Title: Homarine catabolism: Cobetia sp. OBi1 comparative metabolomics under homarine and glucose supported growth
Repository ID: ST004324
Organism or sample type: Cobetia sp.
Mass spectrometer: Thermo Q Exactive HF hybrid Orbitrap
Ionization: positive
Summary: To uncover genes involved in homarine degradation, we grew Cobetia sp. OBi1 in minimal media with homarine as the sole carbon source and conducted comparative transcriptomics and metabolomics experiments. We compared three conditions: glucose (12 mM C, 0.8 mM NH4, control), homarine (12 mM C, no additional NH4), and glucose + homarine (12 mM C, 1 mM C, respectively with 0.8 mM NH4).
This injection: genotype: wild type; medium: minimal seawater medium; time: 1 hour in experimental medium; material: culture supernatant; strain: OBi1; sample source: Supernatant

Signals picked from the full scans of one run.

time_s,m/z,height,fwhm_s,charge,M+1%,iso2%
110,123.081,1.1e5,40,-,-,-
110,214.181,1.0e5,15,-,-,-
110,116.071,9.9e4,11,-,-,-
110,221.075,9.6e4,10,-,-,-
110,260.186,9.0e4,19,-,-,-
110,105.045,8.9e4,34,-,-,-
110,358.202,8.4e4,15,-,-,-
110,240.144,8.3e4,13,-,-,-
110,339.182,7.6e4,24,-,-,-
110,158.097,7.3e4,21,-,-,-
110,227.447,6.8e4,16,-,-,-
110,217.191,6.8e4,9,-,-,-
110,165.103,6.2e4,20,-,-,-
110,284.207,6.2e4,14,-,-,-
110,329.280,6.0e4,64,-,-,-
110,119.086,6.0e4,36,-,-,-
110,224.129,5.6e4,24,-,-,-
111,179.092,1.3e5,5,-,-,-
111,216.056,9.1e4,12,-,-,-
111,218.176,8.9e4,13,-,-,-
111,137.096,8.0e4,24,-,-,-
111,166.159,7.6e4,6,-,-,-
111,267.181,6.8e4,8,-,-,-
111,218.154,6.6e4,15,-,-,-
111,254.118,6.3e4,14,-,-,-
111,134.097,6.0e4,5,-,-,-
111,208.097,5.6e4,16,-,-,-
111,434.151,5.4e4,7,-,-,-
111,173.118,5.3e4,6,-,-,-
111,475.298,5.2e4,20,-,-,-
112,290.269,1.0e5,22,-,-,-
112,141.091,9.8e4,15,-,-,-
112,183.522,9.3e4,9,-,-,-
112,228.160,9.1e4,27,-,-,-
112,184.821,8.1e4,7,-,-,-
112,266.139,6.2e4,14,-,-,-
112,371.228,6.1e4,9,-,-,-
112,306.228,5.2e4,8,-,-,-
112,490.287,5.2e4,6,-,-,-
112,291.137,4.7e4,5,-,-,-
112,229.192,4.1e4,7,-,-,-
112,113.060,3.9e4,6,-,-,-
113,109.102,1.5e5,16,-,-,-
113,317.128,1.4e5,6,-,-,-
113,134.091,1.2e5,14,-,-,-
113,182.118,1.2e5,33,-,-,-
113,258.171,8.5e4,33,-,-,-
113,435.090,8.3e4,4,-,-,-
113,166.123,8.2e4,22,-,-,-
113,201.113,7.8e4,5,-,-,-
113,268.155,6.7e4,81,-,-,-
113,244.986,5.6e4,4,-,-,-
113,252.102,5.5e4,17,-,-,-
113,230.045,5.4e4,10,-,-,-
113,279.125,4.7e4,26,-,-,-
113,262.202,4.4e4,7,-,-,-
113,195.066,3.7e4,4,-,-,-
114,95.086,1.4e5,29,-,-,-
114,152.128,1.3e5,6,-,-,-
114,156.081,1.2e5,6,-,-,-
114,103.076,9.7e4,9,-,-,-
114,228.065,9.1e4,6,-,-,-
114,347.243,9.0e4,9,-,-,-
114,253.165,7.6e4,4,-,-,-
114,206.118,7.4e4,20,-,-,-
114,157.142,7.3e4,10,-,-,-
114,520.356,7.1e4,14,-,-,-
114,270.113,7.0e4,13,-,-,-
114,190.123,6.6e4,18,-,-,-
114,199.097,6.4e4,7,-,-,-
114,238.181,5.9e4,6,-,-,-
114,299.162,5.0e4,10,-,-,-
114,139.112,5.8e4,32,-,-,-
114,212.212,3.4e4,19,-,-,-
115,220.097,1.3e5,10,-,-,-
115,154.123,9.3e4,23,-,-,-
115,106.053,8.4e4,326,-,-,-
115,171.102,6.6e4,11,-,-,-
115,206.045,6.6e4,11,-,-,-
115,181.065,4.7e4,4,-,-,-
115,303.191,4.7e4,7,-,-,-
116,298.157,7.2e4,10,-,-,-
116,133.084,5.3e4,6,-,-,-
116,124.112,4.8e4,12,-,-,-
116,180.139,3.8e4,11,-,-,-
116,206.082,3.6e4,10,-,-,-
117,125.060,1.4e5,7,-,-,-
117,144.081,7.6e4,12,-,-,-
117,222.113,7.5e4,27,-,-,-
117,199.145,6.4e4,11,-,-,-
117,248.071,6.3e4,9,-,-,-
117,158.060,5.9e4,8,-,-,-
117,296.186,5.0e4,13,-,-,-
117,222.092,4.6e4,9,-,-,-
117,286.213,4.0e4,10,-,-,-
118,196.155,1.4e5,4,-,-,-
118,154.050,1.0e5,10,-,-,-
118,328.233,8.1e4,8,-,-,-
118,446.260,7.5e4,6,-,-,-
118,143.155,6.7e4,19,-,-,-
